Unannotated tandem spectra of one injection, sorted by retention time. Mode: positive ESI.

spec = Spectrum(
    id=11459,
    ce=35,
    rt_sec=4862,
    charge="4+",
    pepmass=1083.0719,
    peakList=[(415.2610,89),(659.4214,58),(673.2918,46),(786.6156,64),(851.7487,79),(879.6736,70),(885.4967,43),(908.8624,142),(916.9795,136),(917.5938,461),(918.5369,79),(972.9194,43),(1037.7765,43),(1183.6816,55),(1217.0525,46),(1227.5004,48),(1233.9187,100),(1239.0353,68),(1247.2653,366),(1247.9281,502),(1248.8230,83),(1271.1034,164),(1271.8591,154),(1295.2112,49),(1304.6725,999),(1305.6536,49),(1339.6975,49),(1512.3715,96)]
)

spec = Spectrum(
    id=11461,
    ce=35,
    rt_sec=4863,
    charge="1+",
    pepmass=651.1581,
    peakList=[(271.0931,999),(433.1325,46),(475.2891,34),(519.2065,622),(565.1454,57)]
)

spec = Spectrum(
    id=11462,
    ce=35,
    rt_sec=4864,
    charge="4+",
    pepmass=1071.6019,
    peakList=[(315.3942,88),(461.2414,94),(508.4107,207),(702.0738,100),(823.2852,111),(827.4028,88),(842.9241,230),(844.6647,125),(899.9530,141),(908.5234,535),(909.1530,334),(999.3879,155),(1103.7554,112),(1114.5039,112),(1188.0032,106),(1204.1747,125),(1210.8284,137),(1234.6451,999),(1235.3085,354),(1235.9666,118),(1259.4923,470),(1292.4912,488),(1300.4951,142),(1329.8092,118),(1364.3685,235),(1537.2074,299),(1546.9739,140),(1751.6731,88)]
)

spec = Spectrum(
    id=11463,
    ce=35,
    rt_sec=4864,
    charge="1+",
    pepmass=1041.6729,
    peakList=[(336.2373,32),(493.0758,37),(503.2006,203),(521.2555,999),(535.7867,34),(624.6475,45),(645.5167,97),(705.3302,279),(907.3357,52),(997.6217,39)]
)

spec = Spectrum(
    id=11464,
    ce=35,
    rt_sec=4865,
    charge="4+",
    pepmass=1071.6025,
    peakList=[(409.3621,62),(508.4649,155),(579.4806,68),(778.7581,141),(818.0006,53),(842.9037,107),(844.3683,235),(851.5221,71),(908.7719,999),(997.4698,58),(1011.5374,62),(1034.7802,55),(1148.1108,83),(1190.7527,49),(1221.8170,87),(1225.7703,73),(1234.8330,735),(1235.8191,347),(1247.9858,53),(1259.4962,83),(1292.5125,791),(1293.2892,57),(1300.4073,80),(1321.4021,121),(1322.0653,230),(1364.7937,80),(1557.1117,49),(1769.6086,71)]
)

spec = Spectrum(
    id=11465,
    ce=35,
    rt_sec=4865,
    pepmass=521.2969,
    peakList=[(184.9708,999),(503.4218,638)]
)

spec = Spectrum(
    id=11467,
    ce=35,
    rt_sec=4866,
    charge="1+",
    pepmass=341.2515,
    peakList=[(135.0855,35),(323.2713,999)]
)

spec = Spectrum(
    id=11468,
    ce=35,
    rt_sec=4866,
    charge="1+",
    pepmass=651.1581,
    peakList=[(271.1675,999),(403.2043,41),(433.0862,67),(475.1630,56),(519.2341,642),(565.2070,62)]
)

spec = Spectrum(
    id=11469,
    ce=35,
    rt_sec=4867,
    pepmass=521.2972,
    peakList=[(184.9622,999),(503.4117,640)]
)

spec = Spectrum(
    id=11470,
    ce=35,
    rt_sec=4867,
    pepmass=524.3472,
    peakList=[(185.0034,999),(186.1189,545),(187.0722,419),(188.1596,57),(358.9332,72),(389.2111,33),(450.5148,31),(482.7006,54),(491.7897,48),(492.6604,45),(504.4996,52),(505.5176,606),(506.4775,999)]
)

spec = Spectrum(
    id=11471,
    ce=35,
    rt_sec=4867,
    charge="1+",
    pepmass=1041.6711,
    peakList=[(503.4949,448),(504.1085,32),(521.3633,999),(535.6776,36),(634.1581,57),(683.7313,33),(705.0762,117),(897.7365,32),(900.7932,39),(924.2822,51),(956.9839,106),(1023.5801,48)]
)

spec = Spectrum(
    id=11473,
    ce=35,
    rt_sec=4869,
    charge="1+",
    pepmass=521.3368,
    peakList=[(184.9777,999),(503.4930,664)]
)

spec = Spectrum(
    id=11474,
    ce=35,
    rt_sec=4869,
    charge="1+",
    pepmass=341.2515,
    peakList=[(121.0124,39),(135.0193,37),(247.1978,54),(323.3524,999)]
)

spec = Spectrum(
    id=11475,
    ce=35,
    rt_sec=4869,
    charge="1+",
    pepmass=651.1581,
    peakList=[(271.1413,999),(433.1799,56),(519.2013,699),(565.1802,76)]
)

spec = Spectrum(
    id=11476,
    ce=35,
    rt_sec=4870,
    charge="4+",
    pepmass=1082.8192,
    peakList=[(415.3918,76),(787.7827,63),(850.4756,63),(851.9744,144),(897.8015,75),(917.4241,999),(918.2219,78),(1008.3026,69),(1034.6111,101),(1037.7939,79),(1117.2474,91),(1232.9387,101),(1246.9763,519),(1247.7532,251),(1248.3558,139),(1249.0765,71),(1255.3154,72),(1260.6321,88),(1271.1956,379),(1304.7053,345),(1312.7626,93),(1313.6476,105),(1334.1389,186),(1457.7938,115),(1491.8346,80),(1504.0951,181),(1751.0267,86),(1864.3505,69)]
)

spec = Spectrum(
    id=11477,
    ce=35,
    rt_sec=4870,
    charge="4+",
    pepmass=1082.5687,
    peakList=[(415.6060,109),(721.3501,129),(879.7434,97),(900.5328,109),(903.4971,163),(916.4968,523),(917.3831,652),(918.3853,103),(1106.0508,143),(1116.6938,340),(1179.6182,308),(1246.7239,246),(1247.3478,999),(1248.0857,193),(1254.6309,212),(1272.0425,103),(1304.4464,454),(1305.5214,156),(1318.7247,142),(1333.6061,116),(1367.3671,176),(1424.9769,97),(1552.7621,110),(1570.5492,103),(1589.7683,97),(1669.3146,196),(1704.2428,139),(1794.6750,162)]
)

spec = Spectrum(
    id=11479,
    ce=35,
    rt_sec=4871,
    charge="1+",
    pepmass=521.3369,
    peakList=[(184.9631,999),(503.4047,648)]
)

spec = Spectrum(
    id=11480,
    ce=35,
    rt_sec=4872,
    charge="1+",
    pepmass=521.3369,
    peakList=[(184.9955,999),(503.4193,639),(504.3852,93)]
)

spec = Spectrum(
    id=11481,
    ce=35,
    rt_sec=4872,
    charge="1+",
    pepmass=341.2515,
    peakList=[(121.0272,49),(135.0634,32),(247.2287,44),(305.2714,31),(323.2831,999)]
)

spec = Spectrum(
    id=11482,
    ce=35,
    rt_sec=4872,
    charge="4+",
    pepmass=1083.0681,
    peakList=[(414.6990,59),(415.5029,103),(515.2346,119),(587.5363,76),(786.0869,97),(851.8931,324),(917.3568,826),(1010.5712,66),(1086.9468,72),(1117.4968,137),(1167.3348,55),(1179.0026,59),(1246.5696,117),(1247.4915,584),(1248.4086,367),(1250.3789,82),(1261.1069,81),(1265.7838,58),(1271.2849,114),(1271.9092,119),(1273.8362,61),(1304.6882,999),(1305.3091,457),(1313.7659,61),(1515.9991,55),(1675.7308,103),(1908.1998,77),(1979.9368,101)]
)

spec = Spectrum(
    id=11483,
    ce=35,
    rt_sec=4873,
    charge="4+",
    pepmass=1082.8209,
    peakList=[(415.3962,366),(786.4366,148),(851.3805,377),(852.2054,189),(909.4900,119),(916.7239,885),(917.6301,635),(920.3777,231),(1016.2866,163),(1106.1589,137),(1117.1055,102),(1127.2483,107),(1150.5947,120),(1246.9750,918),(1247.7733,999),(1248.8331,138),(1256.7288,102),(1261.4221,103),(1270.8350,460),(1271.4697,459),(1295.5901,115),(1304.6874,796),(1314.1818,106),(1334.4073,153),(1376.8324,98),(1377.7870,183),(1833.9069,123),(1835.5769,126)]
)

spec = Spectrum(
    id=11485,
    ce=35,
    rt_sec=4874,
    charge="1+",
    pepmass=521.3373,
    peakList=[(184.9940,999),(503.4160,654)]
)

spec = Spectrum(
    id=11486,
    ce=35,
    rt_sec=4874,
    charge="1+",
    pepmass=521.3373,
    peakList=[(185.0190,999),(186.0222,49),(503.4606,594),(504.4916,150)]
)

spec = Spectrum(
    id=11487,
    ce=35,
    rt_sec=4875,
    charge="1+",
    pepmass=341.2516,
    peakList=[(307.2529,83),(325.2891,999)]
)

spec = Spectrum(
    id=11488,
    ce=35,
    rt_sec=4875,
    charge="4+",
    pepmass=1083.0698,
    peakList=[(415.2975,202),(515.4203,80),(785.8779,60),(851.5999,205),(916.8806,274),(917.5146,622),(918.3818,143),(958.5568,63),(1028.7333,60),(1040.4952,64),(1041.3003,69),(1044.0952,56),(1117.6199,201),(1160.3967,86),(1227.5215,142),(1238.8054,77),(1247.4165,981),(1248.2053,451),(1261.7485,97),(1271.5833,373),(1304.8828,999),(1306.4031,159),(1333.8973,139),(1334.6039,79),(1377.8341,85),(1383.8668,86),(1552.3619,104),(1702.8253,58)]
)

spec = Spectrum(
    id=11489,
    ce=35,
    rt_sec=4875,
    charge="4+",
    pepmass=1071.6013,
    peakList=[(579.3740,140),(729.6469,184),(773.7554,130),(778.8226,165),(785.3521,107),(788.0515,238),(844.1606,154),(852.0344,183),(853.5710,120),(908.8042,999),(912.8373,162),(956.9144,186),(972.4602,195),(1049.2000,219),(1053.4165,331),(1167.1942,130),(1225.7291,143),(1234.7294,269),(1507.7971,161),(1610.6825,140)]
)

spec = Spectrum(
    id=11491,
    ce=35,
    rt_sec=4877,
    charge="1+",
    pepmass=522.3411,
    peakList=[(184.9719,999),(186.0537,38),(503.4347,580),(504.4085,151)]
)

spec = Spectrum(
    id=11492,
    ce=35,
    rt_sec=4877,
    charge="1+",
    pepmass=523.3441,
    peakList=[(184.9904,999),(186.0547,339),(187.0719,171),(504.4034,522),(505.5225,501)]
)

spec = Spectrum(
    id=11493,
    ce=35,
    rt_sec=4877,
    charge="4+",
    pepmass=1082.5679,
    peakList=[(413.4605,58),(415.0284,100),(729.0154,50),(735.6678,96),(786.3347,50),(844.0183,70),(902.4052,61),(916.7795,279),(917.5835,356),(937.0607,45),(1034.3591,77),(1037.1489,85),(1064.6062,97),(1228.3766,55),(1237.3105,50),(1238.2307,47),(1246.3987,159),(1247.2512,922),(1255.7090,49),(1271.0786,122),(1273.5193,50),(1304.4447,999),(1307.3696,50),(1313.2413,55),(1334.0453,75),(1400.9012,40),(1511.5632,53),(1756.3577,47)]
)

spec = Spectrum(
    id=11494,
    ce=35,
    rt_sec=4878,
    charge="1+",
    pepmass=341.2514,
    peakList=[(307.2873,50),(324.3541,190),(325.3603,999)]
)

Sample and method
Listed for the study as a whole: Petroselinum crispum, blank sample
Instrument: LTQ-FT (Thermo Fisher Scientific)
Sample: treatment: cultivation shelf grown, 15N labeled; tissue: shoot; cultivar: Paramount
Project: LC-MS analysis of parsley
